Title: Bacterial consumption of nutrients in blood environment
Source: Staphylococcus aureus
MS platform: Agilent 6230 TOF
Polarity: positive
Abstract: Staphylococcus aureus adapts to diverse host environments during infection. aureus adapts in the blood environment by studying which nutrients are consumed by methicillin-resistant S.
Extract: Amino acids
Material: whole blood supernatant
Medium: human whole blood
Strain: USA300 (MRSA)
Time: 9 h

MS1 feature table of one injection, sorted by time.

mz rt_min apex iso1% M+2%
349.168 3.75 1.4e4 - -
279.214 3.75 1.3e4 - -
223.147 3.75 9.5e3 - -
925.398 3.75 9.3e3 - -
172.042 3.75 8.8e3 - -
174.147 3.75 8.2e3 - -
575.484 3.75 7.7e3 - -
330.210 3.77 1.5e4 - -
554.378 3.77 8.4e3 - -
150.063 3.77 7.3e3 - -
96.044 3.79 3.6e4 - -
250.180 3.79 8.5e3 - -
305.167 3.80 1.8e4 - -
194.052 3.80 1.5e4 - -
400.141 3.80 7.3e3 - -
350.329 3.82 2.7e4 - -
401.345 3.82 1.8e4 - -
319.234 3.82 1.3e4 - -
235.146 3.82 1.2e4 - -
356.290 3.82 1.1e4 - -
341.268 3.82 1.1e4 - -
882.354 3.82 8.4e3 - -
430.323 3.82 7.9e3 - -
260.169 3.82 7.5e3 - -
188.077 3.82 6.6e3 - -
69.045 3.84 2.2e4 - -
587.550 3.84 1.2e4 - -
182.120 3.84 9.7e3 - -
441.256 3.84 8.1e3 - -
140.023 3.84 6.8e3 - -
318.192 3.85 3.3e4 - -
308.109 3.85 2.2e4 - -
413.314 3.85 1.4e4 - -
749.297 3.85 1.3e4 - -
57.069 3.85 1.1e4 - -
472.343 3.85 9.9e3 - -
449.194 3.85 9.3e3 - -
304.156 3.85 9.2e3 - -
125.076 3.85 8.8e3 - -
551.357 3.85 8.3e3 - -
365.172 3.85 7.9e3 - -
264.195 3.85 7.9e3 - -
381.203 3.85 6.6e3 - -
283.057 3.87 2.2e4 - -
570.459 3.87 1.6e4 - -
349.170 3.87 1.2e4 - -
374.256 3.87 1.2e4 - -
399.192 3.87 1.1e4 - -
325.129 3.87 1.1e4 - -
452.379 3.87 8.6e3 - -
221.124 3.87 6.6e3 - -
87.055 3.89 2.7e4 - -
647.120 3.89 1.7e4 - -
620.409 3.89 1.4e4 - -
268.088 3.89 8.9e3 - -
441.107 3.89 8.7e3 - -
227.180 3.89 7.1e3 - -
319.228 3.90 1.2e4 - -
296.145 3.90 9.1e3 - -
352.189 3.90 7.5e3 - -
543.139 3.90 7.5e3 - -
451.292 3.90 6.9e3 - -
355.227 3.90 6.8e3 - -
522.208 3.92 2.6e4 30 -
186.059 3.92 2.0e4 - -
422.313 3.92 9.0e3 - -
280.145 3.92 8.0e3 - -
565.361 3.92 7.0e3 - -
355.285 3.94 2.7e4 - -
250.101 3.94 7.8e3 - -
314.225 3.94 6.8e3 - -
182.116 3.95 1.2e4 - -
372.307 3.95 1.1e4 - -
539.366 3.95 8.7e3 - -
452.382 3.95 8.5e3 - -
546.404 3.95 7.5e3 - -
136.067 3.95 6.7e3 - -
825.570 3.97 1.4e4 55 -
322.195 3.97 1.1e4 - -
450.338 3.97 1.0e4 - -
125.071 3.97 8.8e3 - -
439.385 3.97 8.6e3 - -
838.350 3.97 8.5e3 - -
477.328 3.97 8.0e3 - -
425.214 3.97 7.9e3 - -
1045.400 3.97 7.6e3 - -
351.333 3.97 7.5e3 - -
1172.518 3.97 7.0e3 - -
280.188 3.97 7.0e3 - -
614.488 3.99 1.4e4 - -
369.263 3.99 1.1e4 - -
512.418 3.99 1.1e4 - -
481.273 3.99 1.1e4 - -
540.443 3.99 7.9e3 - -
227.174 3.99 7.0e3 - -
408.339 4.00 1.0e4 - -
141.092 4.00 1.0e4 - -
496.420 4.00 8.0e3 - -
600.472 4.00 7.4e3 - -
133.135 4.02 2.1e4 - -
